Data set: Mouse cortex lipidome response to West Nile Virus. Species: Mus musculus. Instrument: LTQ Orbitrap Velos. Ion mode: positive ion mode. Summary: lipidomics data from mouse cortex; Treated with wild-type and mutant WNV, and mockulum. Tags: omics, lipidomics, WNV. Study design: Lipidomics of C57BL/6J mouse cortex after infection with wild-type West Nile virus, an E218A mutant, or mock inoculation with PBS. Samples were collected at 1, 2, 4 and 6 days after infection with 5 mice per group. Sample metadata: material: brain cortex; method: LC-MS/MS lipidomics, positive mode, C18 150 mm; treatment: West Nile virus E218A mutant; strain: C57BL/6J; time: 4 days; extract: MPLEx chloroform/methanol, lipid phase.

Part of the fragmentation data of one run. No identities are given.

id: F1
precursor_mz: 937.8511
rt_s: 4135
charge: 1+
mz: [492.449,685.308,758.217,822.518,855.912,878.760,909.112,918.981,920.095,921.050]
intensity: [16,14,15,30,27,26,25,31,100,51]

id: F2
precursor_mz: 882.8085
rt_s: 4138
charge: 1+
mz: [109.101,184.073,278.942,361.115,628.350,629.344,654.361,795.485,797.658,825.425]
intensity: [35,42,25,17,38,22,21,100,35,18]

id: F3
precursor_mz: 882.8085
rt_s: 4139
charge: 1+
mz: [433.792,601.556,622.611,625.687,628.836,655.524,824.859,846.617,864.502,865.993]
intensity: [37,30,34,50,30,43,77,28,100,33]

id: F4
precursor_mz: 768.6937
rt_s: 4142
mz: [485.032,495.456,588.777,627.644,695.625,705.606,726.134,750.866,751.666,752.652]
intensity: [18,52,37,100,17,18,25,18,20,33]

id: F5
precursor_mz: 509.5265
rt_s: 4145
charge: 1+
mz: [285.253,299.260,313.279,327.271,341.322,355.275,369.366,383.358,397.480,509.520]
intensity: [64,74,69,74,93,70,90,92,65,100]

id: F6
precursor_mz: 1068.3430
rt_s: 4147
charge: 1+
mz: [670.599,743.451,881.074,886.711,955.677,1024.150,1033.082,1037.031,1051.304,1052.265]
intensity: [11,16,16,13,31,23,11,35,100,26]

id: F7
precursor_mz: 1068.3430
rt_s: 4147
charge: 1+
mz: [221.043,265.041,281.096,295.029,355.173,369.177,443.260,1008.998,1012.626,1051.113]
intensity: [38,8,41,52,8,100,10,6,5,22]

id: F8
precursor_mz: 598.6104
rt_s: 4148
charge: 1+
mz: [228.180,303.196,341.167,367.371,455.238,458.277,511.595,528.281,580.671,581.703]
intensity: [73,60,73,85,49,49,57,90,64,100]

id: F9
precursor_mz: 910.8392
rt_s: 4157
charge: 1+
mz: [650.532,655.466,656.523,736.016,850.825,851.720,852.505,892.006,893.038,893.950]
intensity: [34,33,38,22,19,19,23,45,100,28]

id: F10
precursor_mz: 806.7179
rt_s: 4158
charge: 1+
mz: [494.759,554.466,555.344,568.809,623.648,644.646,708.702,724.511,788.840,790.109]
intensity: [92,34,43,47,48,100,52,38,83,66]

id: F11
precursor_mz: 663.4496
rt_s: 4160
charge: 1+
mz: [95.085,109.101,327.077,383.140,439.203,495.265,551.328]
intensity: [1,1,1,12,50,100,13]

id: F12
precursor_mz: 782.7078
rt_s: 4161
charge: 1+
mz: [109.101,125.000,146.981,184.073,252.268,264.268,577.519,599.500,602.588,723.492]
intensity: [2,2,24,100,3,20,9,12,2,4]

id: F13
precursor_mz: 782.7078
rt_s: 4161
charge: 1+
mz: [184.053,509.675,510.537,511.612,537.706,599.645,602.631,604.510,620.687,723.525]
intensity: [11,16,11,15,10,13,100,10,44,89]

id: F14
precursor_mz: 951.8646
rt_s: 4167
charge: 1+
mz: [621.520,622.516,623.542,624.555,645.532,646.546,647.532,693.528,694.494,695.552]
intensity: [59,100,49,24,45,85,48,21,65,40]

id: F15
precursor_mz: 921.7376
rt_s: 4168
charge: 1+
mz: [480.578,507.450,575.572,576.636,621.854,650.579,689.104,834.606,903.620,904.819]
intensity: [12,17,67,100,11,19,8,9,8,45]

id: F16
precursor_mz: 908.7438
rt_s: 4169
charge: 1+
mz: [283.279,428.287,439.476,626.453,880.858,884.094,890.078,890.901,892.931,904.408]
intensity: [51,44,38,53,35,40,46,100,49,30]

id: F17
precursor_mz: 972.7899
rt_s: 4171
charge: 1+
mz: [625.696,626.638,627.597,650.635,651.672,939.636,954.020,954.984,955.873]
intensity: [42,100,94,65,39,29,28,28,89]

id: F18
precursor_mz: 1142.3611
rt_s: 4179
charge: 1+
mz: [249.130,265.035,280.985,295.032,369.070,443.171,739.355,813.312,1124.273,1125.165]
intensity: [5,8,39,75,100,15,7,5,10,9]

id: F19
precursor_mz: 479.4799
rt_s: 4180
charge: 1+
mz: [223.177,265.281,279.291,387.463,389.427,405.433,407.454,425.444,426.482,461.451]
intensity: [2,2,2,3,3,17,6,100,8,2]

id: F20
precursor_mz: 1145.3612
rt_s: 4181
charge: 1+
mz: [281.958,369.440,372.054,520.258,576.973,817.267,1012.664,1082.819,1084.652,1126.927]
intensity: [45,100,42,32,48,30,72,34,32,33]

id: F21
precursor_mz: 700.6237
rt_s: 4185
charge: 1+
mz: [390.329,473.309,537.544,551.549,602.560,640.863,672.760,682.514,683.614,684.559]
intensity: [2,2,2,1,5,2,2,15,100,3]

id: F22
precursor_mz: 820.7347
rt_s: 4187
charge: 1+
mz: [567.301,620.332,640.860,658.803,697.600,760.939,764.771,784.708,803.709,820.743]
intensity: [3,4,4,6,4,4,9,7,5,100]

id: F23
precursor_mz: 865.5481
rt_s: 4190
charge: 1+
mz: [340.038,349.254,389.415,473.497,491.477,680.682,783.693,847.172,847.982,848.655]
intensity: [10,2,3,68,100,2,2,6,13,13]

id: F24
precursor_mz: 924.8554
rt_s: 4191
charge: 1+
mz: [479.700,507.565,597.525,599.529,621.505,645.547,669.520,907.000,907.928,908.915]
intensity: [3,3,9,4,100,7,47,6,5,3]

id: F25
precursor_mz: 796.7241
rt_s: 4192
mz: [496.470,497.561,522.478,523.490,524.481,525.489,550.519,551.506,655.540,779.861]
intensity: [20,22,43,77,86,100,44,44,25,25]

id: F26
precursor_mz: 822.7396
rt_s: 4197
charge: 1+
mz: [521.500,522.665,523.731,549.530,550.444,551.428,565.571,577.582,804.794,805.848]
intensity: [16,29,14,49,100,96,13,19,32,32]

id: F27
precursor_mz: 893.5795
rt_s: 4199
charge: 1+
mz: [591.538,609.332,614.819,634.695,731.638,803.792,834.524,864.905,874.883,875.964]
intensity: [44,33,39,56,50,33,36,47,56,100]

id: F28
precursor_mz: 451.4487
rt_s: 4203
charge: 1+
mz: [163.154,195.107,205.173,265.325,279.327,359.295,377.463,379.394,397.480,398.436]
intensity: [2,3,2,2,2,4,11,7,100,3]

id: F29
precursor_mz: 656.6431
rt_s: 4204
mz: [213.072,241.212,452.394,453.525,466.499,467.551,480.523,481.521,638.664,639.611]
intensity: [27,21,35,56,24,35,66,100,26,41]

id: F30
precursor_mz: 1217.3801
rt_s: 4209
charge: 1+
mz: [295.163,369.077,617.521,841.856,1064.078,1065.009,1085.850,1116.490,1200.134,1201.063]
intensity: [46,65,53,69,66,56,92,46,100,48]
